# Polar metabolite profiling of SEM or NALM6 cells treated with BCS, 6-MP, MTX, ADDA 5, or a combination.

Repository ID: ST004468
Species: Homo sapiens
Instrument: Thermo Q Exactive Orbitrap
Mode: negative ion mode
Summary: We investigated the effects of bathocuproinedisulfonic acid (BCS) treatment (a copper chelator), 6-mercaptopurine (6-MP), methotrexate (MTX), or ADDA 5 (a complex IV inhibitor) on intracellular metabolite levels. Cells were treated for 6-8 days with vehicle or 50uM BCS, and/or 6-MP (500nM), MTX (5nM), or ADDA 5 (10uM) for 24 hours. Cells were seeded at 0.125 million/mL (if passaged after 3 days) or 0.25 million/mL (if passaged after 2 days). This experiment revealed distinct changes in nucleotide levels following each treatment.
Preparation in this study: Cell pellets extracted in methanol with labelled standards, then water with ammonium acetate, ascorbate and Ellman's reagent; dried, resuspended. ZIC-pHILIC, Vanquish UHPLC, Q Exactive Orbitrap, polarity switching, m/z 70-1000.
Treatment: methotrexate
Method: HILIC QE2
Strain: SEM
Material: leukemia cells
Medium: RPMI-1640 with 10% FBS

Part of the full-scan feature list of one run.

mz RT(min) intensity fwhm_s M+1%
212.076 3.56 1.5e6 42 -
175.026 3.56 1.4e6 22 -
152.000 3.56 1.0e6 16 -
152.048 3.56 1.0e6 9 -
81.046 3.56 9.6e5 35 -
85.004 3.56 8.5e5 26 -
113.037 3.56 7.7e5 6 -
99.020 3.56 7.2e5 15 -
147.058 3.56 6.4e5 19 -
140.000 3.56 5.8e5 15 -
150.991 3.56 5.5e5 26 -
160.053 3.56 5.3e5 13 -
153.032 3.56 5.2e5 13 -
126.021 3.56 4.3e5 28 -
146.037 3.56 4.2e5 9 -
147.031 3.56 4.2e5 41 -
161.048 3.56 4.0e5 6 -
552.094 3.56 3.5e5 13 -
292.974 3.56 3.4e5 7 -
200.058 3.56 3.3e5 16 -
256.237 3.56 3.0e5 6 -
220.019 3.56 2.8e5 6 -
293.078 3.56 2.8e5 10 -
119.063 3.56 2.7e5 9 -
199.961 3.56 2.7e5 16 -
100.004 3.56 2.5e5 6 -
184.980 3.56 2.5e5 7 -
173.084 3.56 2.3e5 13 -
246.990 3.56 2.3e5 13 -
302.061 3.56 2.2e5 4 -
169.027 3.56 2.1e5 7 -
164.036 3.56 2.1e5 6 -
414.938 3.60 3.4e5 9 -
446.971 3.60 2.1e5 7 -
426.701 3.60 2.1e5 6 -
370.036 3.60 3.4e5 16 -
229.977 3.60 2.8e5 6 -
108.996 3.60 2.5e5 6 -
211.073 3.63 2.9e6 25 -
152.973 3.63 2.8e6 36 -
150.987 3.63 1.9e6 39 -
151.965 3.63 1.7e6 33 -
154.016 3.63 1.0e6 34 -
339.084 3.63 7.0e5 14 -
192.043 3.63 6.5e5 13 -
854.887 3.63 5.8e5 13 -
183.042 3.63 5.6e5 25 -
209.003 3.63 4.7e5 22 -
230.995 3.63 3.4e5 10 -
380.056 3.63 3.4e5 19 -
286.057 3.63 3.1e5 6 -
185.988 3.63 3.0e5 15 -
135.946 3.63 3.0e5 23 -
165.032 3.63 3.0e5 13 -
152.056 3.63 2.6e5 22 -
254.031 3.63 2.5e5 6 -
190.027 3.63 2.2e5 6 -
258.062 3.63 2.1e5 13 -
245.972 3.65 7.4e5 6 -
276.980 3.65 4.5e5 17 -
522.854 3.65 2.2e5 10 -
111.010 3.65 2.9e6 7 -
91.030 3.65 2.7e6 6 -
107.037 3.65 2.4e6 6 -
132.058 3.65 2.2e6 6 -
122.037 3.65 1.6e6 6 -
136.053 3.65 1.6e6 6 -
121.053 3.65 1.5e6 6 -
92.025 3.65 1.4e6 19 -
82.041 3.65 1.3e6 6 -
130.042 3.65 1.1e6 19 -
110.037 3.65 1.0e6 6 -
118.043 3.65 1.0e6 6 -
95.025 3.65 1.0e6 6 -
131.038 3.65 1.0e6 6 -
150.069 3.65 8.9e5 6 -
162.068 3.65 8.1e5 6 -
105.047 3.65 7.9e5 4 -
171.069 3.65 7.8e5 4 -
125.037 3.65 7.7e5 20 -
147.069 3.65 7.6e5 4 -
97.041 3.65 7.5e5 6 -
116.027 3.65 7.2e5 6 -
82.030 3.65 7.2e5 13 -
159.069 3.65 6.0e5 19 -
106.997 3.65 5.1e5 17 -
189.079 3.65 4.7e5 4 -
75.009 3.65 4.4e5 25 -
184.953 3.65 2.9e5 9 -
127.969 3.65 2.4e5 16 -
153.989 3.65 2.2e5 9 -
367.971 3.68 2.6e6 4 -
378.988 3.68 2.4e6 3 -
294.960 3.68 2.3e6 6 -
150.003 3.68 1.7e6 6 -
322.980 3.68 1.2e6 4 -
111.058 3.68 9.1e5 19 -
122.008 3.68 6.6e5 7 -
268.046 3.68 4.7e5 6 -
71.014 3.68 3.3e5 13 -
267.062 3.68 3.0e5 22 -
414.920 3.68 2.7e5 25 -
520.964 3.70 1.3e6 5 -
94.981 3.70 2.3e6 39 -
99.009 3.70 2.0e6 17 -
73.029 3.70 1.2e6 9 -
180.989 3.70 6.9e5 7 -
154.071 3.70 5.7e5 7 -
83.014 3.70 5.3e5 10 -
93.046 3.70 4.4e5 9 -
113.962 3.70 4.4e5 12 -
194.012 3.70 3.0e5 13 -
83.991 3.70 2.4e5 7 -
255.063 3.73 1.9e6 17 12
115.005 3.73 1.1e6 16 -
183.078 3.73 8.1e5 9 -
144.960 3.73 4.8e5 19 -
212.966 3.73 4.8e5 12 -
109.985 3.73 3.3e5 6 -
184.895 3.73 2.1e5 7 -
521.967 3.74 2.1e5 12 -
127.005 3.75 6.0e5 19 -
144.058 3.75 2.3e5 6 -
167.959 3.77 4.1e5 9 -
366.970 3.79 5.2e5 7 -
131.038 3.80 6.1e5 7 -
149.048 3.80 3.1e5 7 -
108.996 3.80 2.8e5 13 -
138.069 3.80 2.7e5 6 -
153.032 3.80 2.5e5 12 -
167.990 3.82 2.5e6 44 -
153.008 3.82 1.0e6 28 -
106.997 3.82 9.5e5 9 -
133.042 3.82 8.0e5 20 -
200.957 3.82 7.1e5 32 -
168.967 3.82 6.9e5 16 -
139.965 3.82 6.7e5 22 -
165.998 3.82 5.0e5 10 -
198.978 3.82 4.9e5 9 -
155.964 3.82 4.8e5 22 -
153.989 3.82 4.5e5 13 -
241.974 3.82 4.3e5 7 -
169.063 3.82 4.2e5 22 -
87.885 3.82 3.6e5 6 -
228.052 3.82 3.5e5 6 -
161.037 3.82 3.0e5 6 -
226.019 3.82 2.9e5 8 -
351.012 3.82 2.8e5 4 -
227.011 3.82 2.3e5 7 -
340.963 3.82 2.3e5 13 -
322.989 3.82 2.0e5 7 -
283.264 3.84 6.2e5 7 -
257.955 3.84 3.5e5 4 -
274.000 3.84 2.7e5 4 -
242.005 3.84 2.4e5 13 -
240.997 3.84 2.2e5 9 -
260.096 3.84 2.0e5 7 -
258.978 3.85 2.6e6 6 -
170.959 3.85 2.2e6 43 -
261.958 3.85 1.2e6 21 -
823.916 3.85 8.0e5 7 -
281.078 3.85 6.6e5 9 -
156.967 3.85 5.8e5 26 -
184.023 3.85 4.5e5 12 -
141.956 3.85 4.4e5 28 -
257.867 3.85 4.3e5 3 -
383.966 3.85 3.6e5 9 -
293.952 3.85 3.5e5 11 -
219.176 3.85 3.3e5 7 -
233.977 3.85 3.2e5 3 -
109.989 3.85 3.1e5 20 -
279.099 3.85 3.0e5 9 -
139.031 3.85 2.9e5 7 -
384.943 3.85 2.9e5 8 -
416.948 3.85 2.7e5 10 -
295.964 3.86 2.8e5 12 -
625.952 3.86 2.6e5 4 -
136.005 3.87 1.9e6 38 -
105.020 3.87 6.6e5 44 -
230.947 3.87 6.0e5 28 -
95.014 3.87 3.8e5 16 -
126.991 3.87 2.9e5 10 -
366.979 3.89 2.4e6 6 -
321.985 3.89 1.6e6 6 -
520.963 3.89 1.2e6 9 -
306.967 3.89 1.0e6 9 -
382.974 3.89 9.0e5 6 -
395.008 3.89 8.9e5 4 -
426.707 3.89 4.2e5 10 -
308.960 3.89 2.4e5 20 -
383.951 3.89 2.1e5 4 -
106.997 3.89 1.9e6 6 -
185.961 3.89 8.1e5 7 -
108.977 3.89 5.0e5 14 -
290.957 3.89 4.9e5 12 -
275.013 3.89 2.8e5 9 -
261.966 3.89 2.5e5 7 -
246.969 3.89 2.3e5 4 -
153.989 3.92 6.8e5 7 -
277.944 3.92 6.2e5 9 -
275.987 3.92 6.2e5 5 -
261.996 3.94 2.9e6 3 -
277.990 3.94 2.7e6 3 -
278.983 3.94 2.2e6 3 -
395.176 3.94 2.1e6 3 -
262.989 3.94 1.9e6 3 -
367.970 3.94 1.9e6 5 -
366.979 3.94 1.8e6 7 -
256.047 3.94 1.3e6 8 -
154.996 3.94 1.1e6 13 -
108.004 3.94 8.7e5 12 -
145.053 3.94 6.5e5 6 -
309.993 3.94 6.1e5 4 -
156.002 3.94 6.0e5 7 -
258.013 3.94 6.0e5 7 -
288.975 3.94 4.7e5 6 -
213.983 3.97 2.8e6 19 -
198.015 3.97 4.4e5 7 -
106.997 3.99 1.6e6 6 -
192.031 3.99 9.0e5 22 -
257.951 3.99 7.5e5 4 -
170.047 3.99 7.2e5 13 -
128.037 3.99 6.2e5 6 -
258.874 3.99 5.7e5 3 -
80.980 3.99 5.5e5 16 -
492.932 3.99 4.7e5 11 -
410.960 4.01 2.2e6 3 -
321.985 4.01 2.1e6 4 -
382.947 4.01 1.9e6 9 -
398.955 4.01 1.7e6 3 -
307.129 4.01 8.6e5 4 -
310.977 4.01 7.7e5 4 -
230.996 4.01 6.0e5 3 -
92.025 4.01 5.1e5 12 -
246.985 4.01 4.6e5 8 -
136.053 4.04 8.9e5 7 -
230.067 4.04 8.1e5 13 -
139.031 4.04 5.9e5 12 -
94.996 4.06 2.0e6 19 -
244.007 4.06 3.3e5 6 -
641.946 4.08 1.1e6 7 -
625.951 4.08 6.0e5 9 -
291.956 4.09 2.7e6 7 -
394.761 4.09 1.9e6 5 -
87.884 4.09 1.6e6 14 -
307.009 4.09 1.1e6 5 -
306.845 4.09 8.8e5 9 -
430.929 4.09 8.2e5 3 -
262.977 4.09 5.1e5 5 -
302.014 4.09 4.3e5 4 -
394.924 4.11 7.9e5 12 -
128.965 4.11 1.6e6 43 -
258.008 4.11 1.3e6 6 -
154.982 4.11 1.2e6 6 -
257.951 4.11 1.2e6 4 -
258.020 4.11 1.2e6 8 -
154.996 4.11 1.1e6 17 -
257.939 4.11 1.1e6 9 -
492.932 4.11 9.8e5 4 -
291.950 4.11 7.8e5 6 -
154.049 4.11 6.8e5 10 -
310.977 4.11 5.4e5 6 -
286.972 4.11 4.9e5 6 -
283.264 4.13 4.8e5 6 -
138.970 4.13 2.7e6 12 -
155.968 4.13 2.4e6 69 -
307.000 4.13 1.5e6 6 -
306.971 4.13 1.4e6 10 -
242.005 4.13 1.2e6 11 -
395.007 4.13 1.2e6 17 -
341.100 4.13 1.1e6 6 -
255.234 4.13 1.0e6 7 -
306.841 4.13 9.7e5 3 -
217.983 4.13 8.6e5 7 -
323.089 4.13 6.4e5 4 -
257.943 4.13 6.0e5 9 -
247.984 4.13 5.1e5 7 -
307.004 4.15 2.5e6 9 -
245.972 4.15 2.4e6 7 -
281.078 4.15 9.9e5 16 -
335.016 4.16 2.2e6 3 -
277.944 4.16 2.0e6 5 -
364.992 4.16 1.9e6 4 -
261.974 4.16 1.8e6 7 -
151.965 4.16 1.6e6 4 -
258.028 4.16 1.1e6 8 -
147.016 4.16 9.4e5 9 -
416.948 4.16 4.4e5 7 -
129.032 4.18 1.3e6 10 -
198.015 4.18 9.5e5 6 -
87.996 4.18 8.6e5 6 -
114.970 4.21 1.8e6 49 -
140.991 4.21 1.4e6 6 -
109.042 4.21 1.3e6 9 -
139.031 4.21 1.2e6 10 -
108.005 4.21 1.1e6 9 -
307.009 4.21 6.9e5 9 -
227.011 4.21 6.4e5 10 -
258.871 4.21 5.9e5 4 -
307.004 4.23 2.3e6 6 -
245.972 4.23 2.2e6 4 -
395.172 4.23 1.9e6 5 -
258.012 4.23 1.4e6 6 -
261.990 4.23 1.2e6 10 -
307.128 4.23 1.1e6 10 -
259.963 4.23 9.9e5 13 -
259.966 4.23 8.9e5 13 -
231.955 4.25 5.8e5 6 -
153.990 4.26 1.2e6 7 -
92.014 4.26 1.0e6 19 -
155.977 4.28 1.4e6 32 -
233.977 4.28 7.7e5 6 -
230.003 4.28 7.0e5 7 -
302.966 4.28 5.9e5 6 -
306.842 4.30 1.0e6 8 -
258.875 4.30 6.5e5 4 -
394.759 4.30 2.4e6 10 -
87.885 4.30 1.9e6 9 -
255.234 4.30 1.3e6 13 -
339.961 4.30 1.3e6 3 -
230.996 4.30 1.1e6 3 -
258.020 4.30 8.5e5 4 -
394.916 4.32 6.6e5 13 -
257.947 4.33 7.7e5 6 -
245.039 4.33 7.4e5 6 -
395.177 4.35 2.0e6 6 -
352.981 4.35 9.7e5 9 -
151.995 4.35 9.2e5 6 -
340.953 4.35 6.8e5 9 -
154.996 4.38 2.0e6 17 -
138.993 4.38 1.9e6 6 -
257.951 4.38 1.6e6 7 -
136.005 4.38 1.5e6 6 -
258.028 4.38 1.4e6 4 -
286.972 4.38 8.4e5 7 -
146.008 4.38 7.4e5 6 -
302.014 4.38 6.8e5 6 -
228.997 4.39 2.1e6 23 -
306.842 4.39 8.9e5 3 -
229.975 4.40 1.5e6 16 -
229.999 4.40 1.2e6 14 -
257.935 4.40 1.2e6 6 -
200.014 4.42 1.8e6 25 -
230.996 4.42 1.2e6 10 -
201.997 4.42 9.8e5 10 -
233.978 4.42 9.5e5 9 -
227.011 4.42 8.7e5 4 -
394.751 4.45 2.3e6 3 -
109.042 4.45 2.1e6 6 -
132.058 4.45 1.5e6 6 -
139.030 4.45 1.3e6 14 -
307.127 4.45 1.3e6 11 -
365.975 4.45 1.3e6 7 -
244.007 4.45 4.8e5 9 -
259.963 4.47 1.3e6 17 -
289.983 4.47 9.6e5 10 -
138.992 4.47 2.3e6 7 -
213.983 4.47 2.1e6 7 -
164.019 4.47 2.0e6 39 -
262.983 4.47 1.6e6 20 -
141.986 4.47 1.4e6 12 -
242.005 4.47 1.3e6 10 -
154.049 4.47 1.0e6 6 -
170.959 4.50 1.8e6 9 -
293.968 4.50 1.7e6 7 -
154.005 4.50 1.7e6 6 -
200.984 4.50 1.6e6 7 -
92.014 4.50 1.2e6 10 -
198.987 4.50 1.1e6 6 -
94.981 4.50 9.7e5 7 -
124.988 4.52 2.6e6 35 -
176.985 4.52 2.3e6 16 -
82.996 4.52 2.3e6 9 -
229.016 4.52 1.8e6 14 -
229.999 4.52 1.5e6 6 -
108.005 4.52 1.2e6 7 -
286.971 4.52 1.1e6 8 -
202.014 4.52 1.0e6 7 -
246.969 4.52 8.1e5 7 -
258.011 4.54 2.5e6 4 -
306.844 4.54 1.8e6 6 -
310.977 4.54 1.6e6 5 -
147.016 4.54 1.3e6 22 -
78.906 4.54 1.3e6 6 -
229.894 4.54 1.1e6 14 -
261.958 4.56 9.0e5 9 -
258.186 4.56 4.8e5 16 -
245.972 4.57 2.7e6 3 -
307.000 4.57 2.7e6 5 -
274.000 4.57 2.7e6 3 -
398.956 4.57 2.6e6 9 -
87.996 4.57 2.2e6 7 -
155.977 4.57 2.0e6 14 -
182.010 4.57 2.0e6 12 -
277.944 4.57 1.8e6 2 -
258.020 4.57 1.7e6 5 -
228.009 4.57 1.7e6 30 -
76.748 4.57 1.3e6 14 -
352.981 4.57 1.2e6 5 -
230.003 4.57 1.0e6 9 -
